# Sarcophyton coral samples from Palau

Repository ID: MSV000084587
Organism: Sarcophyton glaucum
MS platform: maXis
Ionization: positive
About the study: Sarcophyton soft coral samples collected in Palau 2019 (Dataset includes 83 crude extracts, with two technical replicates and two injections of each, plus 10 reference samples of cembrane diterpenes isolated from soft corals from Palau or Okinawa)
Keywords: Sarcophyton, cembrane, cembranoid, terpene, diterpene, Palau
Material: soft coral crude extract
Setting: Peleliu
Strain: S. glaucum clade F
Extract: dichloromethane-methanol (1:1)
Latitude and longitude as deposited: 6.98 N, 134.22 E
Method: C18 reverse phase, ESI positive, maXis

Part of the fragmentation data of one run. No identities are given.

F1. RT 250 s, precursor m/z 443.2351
105.0431 1
119.0598 1
121.0772 1
251.1488 2
323.1902 6
355.1522 2
373.1613 1
381.1917 2
383.2130 30
384.2145 7
385.1909 2
391.1763 1
443.2348 100

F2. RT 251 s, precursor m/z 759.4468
338.1374 4
339.1835 31
340.1872 6
367.1797 4
385.1912 100
386.1948 23
387.2021 8
389.1867 7
397.1918 12
399.2082 14
401.2227 6
443.2350 63
444.2398 17
445.2411 4

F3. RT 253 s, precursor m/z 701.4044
339.1841 15
341.1999 7
367.1810 12
368.1867 4
383.1751 5
385.1915 100
386.1943 22
387.2051 9
389.1862 10

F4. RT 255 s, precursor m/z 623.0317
289.9317 4
331.9456 8
351.9518 5
393.9635 15
413.9706 11
415.9655 10
455.9832 13
475.9893 14
477.9848 32
540.0042 79
541.0066 10
558.0161 25
623.0323 100

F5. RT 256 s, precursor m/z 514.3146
98.0704 8
152.0475 5
166.0639 5
179.1212 8
183.0981 4
301.2036 4
320.1529 27
322.1504 9
339.1804 5
371.1456 6
373.1635 6
374.2944 4
379.2747 6
390.2896 46
391.2948 13
397.1945 6
434.3227 8
435.3203 6
450.3137 84
451.3170 21
452.3162 5
454.2913 18
455.2924 7
458.3245 10
471.3386 11
478.1587 9
512.2982 11
514.3138 100

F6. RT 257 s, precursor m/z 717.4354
339.1840 100
340.1872 25
341.1956 5
343.2151 4
401.2234 49
402.2266 12

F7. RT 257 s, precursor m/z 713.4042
339.1837 100
340.1870 14
397.1908 14
398.1960 4
399.2073 10
401.2232 48
402.2272 5

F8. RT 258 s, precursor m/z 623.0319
289.9310 5
331.9438 8
351.9509 6
393.9640 17
413.9709 10
415.9642 11
455.9826 15
457.9789 5
475.9893 18
477.9862 28
540.0032 82
541.0081 8
558.0156 25
623.0312 100

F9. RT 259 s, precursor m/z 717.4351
339.1837 45
340.1880 12
341.1990 22
342.2004 7
343.2153 13
353.1635 6
355.1797 13
369.1960 6
371.2105 7
385.1906 5
387.2082 6
389.1860 13
397.1915 10
398.1963 5
399.2071 33
400.2112 8
401.2227 100
402.2262 24
403.2312 4

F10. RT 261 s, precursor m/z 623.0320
289.9310 5
331.9439 7
351.9507 5
393.9639 18
413.9713 10
415.9662 10
455.9832 15
457.9797 5
475.9913 16
477.9852 30
540.0038 75
541.0073 8
558.0155 24
623.0316 100

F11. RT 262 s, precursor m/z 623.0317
289.9308 5
331.9438 9
351.9514 5
393.9633 14
413.9703 11
415.9666 10
455.9833 15
457.9792 5
475.9897 18
477.9855 28
478.9834 4
540.0046 83
541.0071 7
558.0154 25
623.0319 100

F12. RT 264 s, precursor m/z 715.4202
321.1732 4
339.1839 30
340.1870 7
341.1639 4
381.1960 5
397.1920 9
399.2074 100
400.2110 25
401.1574 8
401.2201 11

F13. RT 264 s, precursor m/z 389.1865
81.0406 3
105.0431 4
121.0406 2
121.0736 3
145.0813 3
149.0748 3
157.0808 2
159.0950 6
161.0740 3
171.1031 2
183.0967 3
185.0755 3
185.1158 2
197.1122 2
209.1143 3
219.0466 6
263.1500 2
295.1572 2
327.1845 2
329.1621 4
333.1988 2
341.1622 4
345.1917 2
355.1756 3
387.1744 7
387.2069 18
387.2450 2
389.1855 100

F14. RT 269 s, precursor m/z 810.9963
183.0969 6
201.1100 5
253.1818 13
271.1930 12
281.1783 19
299.1898 47
300.1925 10
300.2763 6
311.1573 7
317.2005 34
318.2041 9
329.1708 9
336.1769 49
336.6761 19
337.1794 14
339.1857 8
355.1499 20
356.1517 7
373.1609 27
374.1635 6
391.1715 21
437.1891 9
494.2809 35
494.7843 23
495.2863 13
671.3640 100
672.3670 45
673.3709 13

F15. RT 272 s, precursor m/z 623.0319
331.9444 8
351.9516 6
393.9643 16
413.9705 10
415.9649 9
455.9833 14
457.9778 4
475.9906 15
477.9854 29
540.0040 78
541.0069 8
558.0151 23
623.0317 100

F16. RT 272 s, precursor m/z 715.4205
300.2814 5
337.1691 7
339.1840 40
340.1861 9
341.1991 31
342.2022 6
355.1791 8
395.1778 4
397.1914 49
398.1955 14
398.2597 7
399.2076 100
400.2104 23
401.2214 16

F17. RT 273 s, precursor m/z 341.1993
81.0393 1
95.0585 1
107.0579 1
119.0604 1
131.0635 1
133.0767 1
137.0624 1
145.0779 1
149.0749 1
157.0798 1
159.0965 1
171.0976 1
181.1021 1
185.1137 1
195.0970 1
211.1364 1
339.1840 16
341.1993 100

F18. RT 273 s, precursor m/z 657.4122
339.1837 48
340.1873 9
341.1994 100
342.2030 21

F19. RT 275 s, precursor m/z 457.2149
329.1664 2
337.1684 19
338.1723 6
353.1975 2
395.1757 3
397.1910 52
398.1958 12
399.2048 5
455.1993 5
457.2142 100

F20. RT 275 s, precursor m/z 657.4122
339.1838 100
340.1867 21
341.1989 91
342.2024 18
343.2139 12

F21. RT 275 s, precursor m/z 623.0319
289.9312 6
331.9438 10
351.9495 6
393.9629 19
395.9593 4
413.9699 9
415.9668 12
455.9828 13
457.9810 4
475.9891 14
477.9854 32
540.0037 78
541.0056 8
558.0148 27
623.0325 100

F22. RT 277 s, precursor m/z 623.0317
289.9310 4
331.9437 8
351.9523 5
353.9480 4
393.9635 17
413.9695 9
415.9671 10
455.9826 14
457.9799 4
475.9897 18
477.9858 28
478.9820 3
540.0037 79
541.0059 8
558.0146 24
623.0322 100

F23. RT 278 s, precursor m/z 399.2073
93.0413 2
98.9475 3
105.0434 3
107.0593 2
119.0601 2
131.0627 3
133.0778 3
135.0941 2
143.0638 2
145.0789 4
147.0942 2
155.0641 2
157.0806 2
197.1157 2
337.1651 2
339.1837 43
340.1875 8
341.1948 2
355.1494 4
373.1606 4
379.1803 2
391.1724 3
397.1887 3
399.2071 100

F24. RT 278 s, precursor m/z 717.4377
135.0939 5
147.0947 5
197.1151 4
243.1232 5
253.1812 5
271.1936 5
299.1891 15
339.1840 47
340.1880 10
341.1995 100
342.2027 24
343.2142 12
397.1924 18
398.1947 5
399.2076 58
400.2111 14
579.3824 6

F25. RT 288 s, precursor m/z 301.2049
93.0421 51
95.0569 42
105.0432 87
107.0592 79
109.0753 39
119.0605 83
121.0767 63
131.0620 73
133.0772 86
143.0632 69
145.0787 90
147.0944 70
155.0635 40
157.0807 100
159.0963 82
161.0759 68
161.1111 41
163.0906 49
169.0821 53
171.0971 91
173.1127 60
175.0919 58
183.0981 50
185.1132 55
197.1157 49
199.1311 49
201.1094 34
301.2059 99

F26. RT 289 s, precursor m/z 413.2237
145.0788 3
159.0961 3
197.1147 5
321.1734 5
335.1501 3
353.1638 60
354.1667 12
381.1973 6
413.2226 100

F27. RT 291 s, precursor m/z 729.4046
353.1642 12
413.1881 100
414.1912 24
414.2259 13
415.2027 13

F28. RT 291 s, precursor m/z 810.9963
281.1789 15
299.1882 29
317.2019 24
336.1746 17
337.1823 25
373.1622 29
391.1735 18
486.2851 31
486.7879 18
487.2893 28
494.2835 31
494.7869 22
495.2904 100
495.7928 61
496.2988 90
496.8003 59
497.3041 34
503.2880 16
504.2955 62
504.7970 39
505.2992 16
652.3879 33
652.8914 27
653.3958 37
653.8959 24
654.3984 17
671.3636 17
673.3788 23

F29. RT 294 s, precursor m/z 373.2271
93.0419 3
95.0581 4
105.0441 4
107.0586 3
119.0597 3
121.0768 3
131.0617 3
133.0777 5
135.0937 3
143.0621 4
145.0769 4
147.0947 2
157.0788 4
159.0583 3
159.0963 7
161.1142 4
163.0917 3
173.1120 6
175.0931 3
181.0842 3
185.1133 4
187.0923 4
197.1162 3
201.0335 6
253.1826 4
271.2295 3
371.2104 34
373.2266 100

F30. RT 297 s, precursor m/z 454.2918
108.0288 4
121.0375 5
152.0466 6
319.2487 6
374.2959 11
390.2909 100
391.2940 25
392.3008 5
454.2914 67

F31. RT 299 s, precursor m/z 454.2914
95.0597 5
109.0751 4
119.0609 4
145.0798 5
152.0473 10
179.1240 6
183.0970 5
209.1130 5
290.2423 8
319.2508 5
335.1642 4
343.1849 5
361.1883 4
374.2924 18
375.1750 5
375.2979 5
381.2041 4
390.2909 100
391.2931 33
392.3065 39
393.3104 9
395.1768 8
397.1914 6
413.2221 8
439.2659 4
451.2366 5
452.2752 4
454.2899 62

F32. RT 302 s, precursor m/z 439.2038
119.0623 8
131.0614 10
133.0783 6
143.0625 8
145.0785 12
147.0948 6
157.0798 7
159.0968 8
168.0682 6
181.0826 6
183.0978 7
195.1010 12
209.1172 9
251.1649 12
297.1733 6
319.1573 20
343.1868 9
361.1492 23
361.1948 7
362.1584 11
363.1495 8
377.1994 40
378.2044 13
379.1786 100
380.1818 25
381.1945 21
437.2264 45
439.2039 43

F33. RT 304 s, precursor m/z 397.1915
105.0445 2
133.0761 2
159.0951 3
173.1120 2
327.2202 12
328.2220 2
337.1678 38
338.1712 8
339.1849 11
340.1873 2
355.1821 3
395.1762 2
397.1920 100

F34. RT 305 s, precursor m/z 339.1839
91.0281 4
105.0438 5
107.0593 5
117.0441 6
119.0605 6
145.0792 8
173.1145 4
337.1678 95
339.1833 100

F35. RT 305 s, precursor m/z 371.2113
84.9990 4
93.0417 5
105.0435 4
107.0591 3
119.0589 4
129.0464 5
133.0775 5
143.0621 3
145.0782 6
149.0731 3
155.0627 3
157.0804 4
159.0982 3
173.1100 3
185.1136 5
186.1160 3
193.1019 6
197.1134 3
203.0511 9
209.1141 2
223.1305 3
253.1817 3
271.2304 4
277.1304 5
355.1789 10
369.1957 59
371.2114 100

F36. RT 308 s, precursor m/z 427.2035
367.1807 100
368.1824 18
427.2030 49

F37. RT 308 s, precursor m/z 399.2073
105.0426 1
115.0614 3
145.0786 1
159.0948 1
337.1688 2
339.1841 15
340.1857 3
341.1956 2
355.2132 1
397.1922 6
399.2075 100

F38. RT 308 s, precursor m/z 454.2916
95.0571 4
121.0763 6
123.0927 9
133.0406 4
133.0782 5
145.0789 4
147.0950 5
152.0473 7
157.0777 6
159.0957 8
178.1138 12
183.0947 4
191.1218 8
211.1318 5
236.1500 6
253.1836 7
319.2494 7
365.1820 5
366.1933 5
374.2972 6
390.2911 100
391.2931 23
392.3000 7
397.1973 7
413.2213 7
454.2914 56

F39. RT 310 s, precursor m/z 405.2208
119.0604 21
131.0617 30
133.0778 34
143.0632 29
145.0793 28
147.0585 21
149.0745 22
155.0642 30
157.0800 26
159.0956 21
169.0808 33
171.0969 24
181.0818 21
183.0975 50
185.1139 25
187.0930 20
197.1148 37
207.0998 17
211.0950 23
225.1113 23
229.1073 18
239.1646 100
249.1490 20
257.1765 33
267.1609 61
285.1729 45
295.1574 61
313.1686 48

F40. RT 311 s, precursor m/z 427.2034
367.1799 100
368.1832 23
427.2032 82

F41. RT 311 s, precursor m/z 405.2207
119.0608 21
131.0617 35
133.0777 33
143.0629 33
145.0788 33
147.0583 21
149.0742 31
155.0641 29
157.0797 34
159.0953 22
169.0815 36
171.0972 26
181.0819 25
183.0980 58
185.1134 28
187.0930 23
197.1148 40
199.0941 24
211.0949 23
225.1119 23
229.1064 22
239.1647 100
249.1500 26
257.1767 32
267.1613 79
285.1729 52
295.1577 74
313.1693 45

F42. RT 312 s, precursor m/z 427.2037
367.1801 88
368.1834 21
427.2035 100

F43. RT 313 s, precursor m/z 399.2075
91.0265 1
107.0594 2
117.0457 1
119.0612 1
131.0635 2
133.0781 1
135.0610 1
135.0942 1
143.0627 1
145.0790 1
147.0584 1
147.0936 1
157.0775 1
159.0961 1
163.0540 1
171.0969 1
173.1136 1
185.1158 1
337.1673 8
338.1718 1
339.1842 11
340.1855 2
341.1996 2
343.1454 1
359.2511 1
361.1595 1
397.1906 4
399.2078 100

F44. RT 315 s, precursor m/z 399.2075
91.0260 1
107.0593 1
117.0455 2
119.0595 2
121.0770 1
135.0563 2
135.0936 1
143.0628 1
145.0784 1
157.0812 1
159.0951 1
163.0561 2
171.0965 1
337.1684 19
338.1711 4
339.1831 4
340.1884 1
341.1994 1
397.1909 5
399.2074 100

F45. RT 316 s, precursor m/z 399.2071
91.0256 1
105.0440 1
107.0587 2
117.0438 1
119.0607 3
131.0631 1
133.0765 1
135.0569 3
145.0431 1
145.0781 1
147.0564 1
147.0951 1
157.0798 1
159.0963 1
163.0543 2
171.0978 1
173.1128 1
269.1779 1
337.1671 17
338.1715 4
339.1829 5
340.1878 1
341.1993 2
397.1922 8
399.2069 100

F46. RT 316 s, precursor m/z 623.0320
327.2193 5
331.9439 8
351.9513 6
393.9632 18
413.9698 11
415.9660 10
455.9811 15
457.9774 5
475.9889 18
477.9848 31
478.9863 4
540.0037 82
541.0077 9
558.0143 29
559.0174 3
623.0320 100

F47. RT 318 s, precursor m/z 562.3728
104.0802 59
105.0844 4
132.0781 22
178.0875 6
562.3723 100

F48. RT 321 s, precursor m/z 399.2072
337.1684 3
339.1835 24
340.1872 5
397.1913 7
399.2071 100

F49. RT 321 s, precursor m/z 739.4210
253.1804 7
299.1894 10
317.2022 8
336.1757 10
336.6796 7
359.2097 7
359.2442 7
360.2146 7
361.2249 20
363.2025 9
365.1909 7
366.1884 18
366.6898 11
367.1824 10
381.1964 100
382.1995 24
385.2271 10
395.1889 14
395.6937 7
396.1985 96
396.7003 48
397.1966 17
399.2079 56
400.2111 20
433.1840 7
475.1926 12
545.2986 13
554.3043 7

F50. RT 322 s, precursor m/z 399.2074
339.1838 26
340.1881 5
397.1921 1
399.2075 100

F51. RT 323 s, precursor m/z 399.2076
339.1836 26
340.1871 5
399.2076 100
